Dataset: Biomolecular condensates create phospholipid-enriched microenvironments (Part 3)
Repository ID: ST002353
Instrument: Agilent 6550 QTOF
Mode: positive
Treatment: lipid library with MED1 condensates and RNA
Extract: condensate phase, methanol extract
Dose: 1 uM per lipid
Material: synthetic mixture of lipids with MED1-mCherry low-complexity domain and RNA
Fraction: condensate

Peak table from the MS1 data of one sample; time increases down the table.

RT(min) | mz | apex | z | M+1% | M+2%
0.15 | 407.351 | 1.4e3 | - | - | -
0.17 | 110.061 | 2.0e3 | - | - | -
0.20 | 329.245 | 1.8e3 | - | - | -
0.20 | 343.261 | 1.7e3 | - | - | -
0.20 | 453.431 | 1.3e3 | - | - | -
0.20 | 232.189 | 1.2e3 | - | - | -
0.20 | 403.274 | 9.8e2 | - | - | -
0.22 | 315.265 | 2.4e3 | - | - | -
0.22 | 427.395 | 1.9e3 | - | - | -
0.22 | 431.305 | 1.4e3 | - | - | -
0.22 | 285.180 | 1.1e3 | - | - | -
0.22 | 260.221 | 1.1e3 | - | - | -
0.22 | 212.173 | 1.1e3 | - | - | -
0.27 | 383.321 | 4.0e3 | - | - | -
0.27 | 469.400 | 2.2e3 | - | - | -
0.27 | 124.101 | 1.7e3 | - | - | -
0.27 | 304.246 | 1.6e3 | - | - | -
0.27 | 211.096 | 1.4e3 | - | - | -
0.27 | 253.251 | 1.4e3 | - | - | -
0.27 | 458.346 | 1.3e3 | - | - | -
0.27 | 540.461 | 1.3e3 | - | - | -
0.29 | 321.242 | 1.6e3 | - | - | -
0.29 | 143.071 | 1.5e3 | - | - | -
0.29 | 193.159 | 1.0e3 | - | - | -
0.30 | 307.226 | 1.6e3 | - | - | -
0.30 | 580.529 | 1.3e3 | - | - | -
0.30 | 416.301 | 1.2e3 | - | - | -
0.30 | 439.350 | 1.1e3 | - | - | -
0.32 | 226.188 | 2.2e3 | - | - | -
0.32 | 228.166 | 2.1e3 | - | - | -
0.32 | 359.297 | 1.7e3 | - | - | -
0.32 | 439.412 | 1.6e3 | - | - | -
0.32 | 425.335 | 1.6e3 | - | - | -
0.32 | 413.417 | 1.2e3 | - | - | -
0.34 | 444.403 | 1.4e3 | - | - | -
0.34 | 254.219 | 1.4e3 | - | - | -
0.34 | 479.480 | 1.0e3 | - | - | -
0.35 | 368.321 | 1.6e3 | - | - | -
0.35 | 60.044 | 1.3e3 | - | - | -
0.35 | 296.265 | 1.2e3 | - | - | -
0.35 | 402.285 | 1.2e3 | - | - | -
0.35 | 194.155 | 1.0e3 | - | - | -
0.37 | 315.271 | 3.0e3 | - | - | -
0.37 | 427.391 | 2.4e3 | - | - | -
0.37 | 453.398 | 2.1e3 | - | - | -
0.37 | 221.154 | 2.1e3 | - | - | -
0.37 | 211.205 | 1.6e3 | - | - | -
0.37 | 318.266 | 1.5e3 | - | - | -
0.37 | 195.174 | 1.4e3 | - | - | -
0.37 | 166.123 | 1.3e3 | - | - | -
0.37 | 395.316 | 1.3e3 | - | - | -
0.37 | 260.151 | 1.3e3 | - | - | -
0.37 | 204.159 | 1.2e3 | - | - | -
0.37 | 251.237 | 1.0e3 | - | - | -
0.37 | 184.138 | 1.0e3 | - | - | -
0.37 | 371.257 | 9.6e2 | - | - | -
0.39 | 81.070 | 1.2e3 | - | - | -
0.40 | 147.117 | 1.7e3 | - | - | -
0.40 | 415.359 | 1.6e3 | - | - | -
0.40 | 332.278 | 1.6e3 | - | - | -
0.40 | 401.307 | 1.5e3 | - | - | -
0.40 | 179.143 | 1.4e3 | - | - | -
0.40 | 438.431 | 8.7e2 | - | - | -
0.42 | 413.340 | 1.8e3 | - | - | -
0.42 | 346.223 | 1.5e3 | - | - | -
0.42 | 402.356 | 1.5e3 | - | - | -
0.42 | 451.450 | 1.4e3 | - | - | -
0.42 | 225.112 | 1.3e3 | - | - | -
0.42 | 472.436 | 1.2e3 | - | - | -
0.42 | 223.205 | 1.0e3 | - | - | -
0.42 | 484.470 | 1.0e3 | - | - | -
0.44 | 357.318 | 2.1e3 | - | - | -
0.44 | 467.418 | 1.8e3 | - | - | -
0.44 | 443.390 | 1.2e3 | - | - | -
0.44 | 429.374 | 1.1e3 | - | - | -
0.45 | 244.156 | 2.2e3 | - | - | -
0.45 | 453.429 | 1.7e3 | - | - | -
0.45 | 263.200 | 1.5e3 | - | - | -
0.45 | 276.218 | 9.7e2 | - | - | -
0.47 | 100.076 | 1.7e3 | - | - | -
0.47 | 540.496 | 1.5e3 | - | - | -
0.47 | 85.064 | 1.5e3 | - | - | -
0.47 | 784.541 | 1.4e3 | - | - | -
0.47 | 398.290 | 1.3e3 | - | - | -
0.47 | 196.137 | 1.3e3 | - | - | -
0.47 | 212.170 | 1.1e3 | - | - | -
0.47 | 456.436 | 1.1e3 | - | - | -
0.50 | 496.436 | 2.0e3 | - | - | -
0.50 | 97.101 | 1.9e3 | - | - | -
0.50 | 399.328 | 1.6e3 | - | - | -
0.50 | 483.418 | 1.4e3 | - | - | -
0.50 | 239.127 | 1.4e3 | - | - | -
0.52 | 509.460 | 1.3e3 | - | - | -
0.52 | 538.482 | 1.3e3 | - | - | -
0.52 | 267.268 | 1.1e3 | - | - | -
0.62 | 209.189 | 3.5e4 | - | - | -
0.62 | 171.138 | 3.3e4 | - | - | -
0.62 | 952.172 | 3.3e4 | - | - | -
0.62 | 203.106 | 3.0e4 | - | - | -
0.62 | 199.169 | 2.9e4 | - | - | -
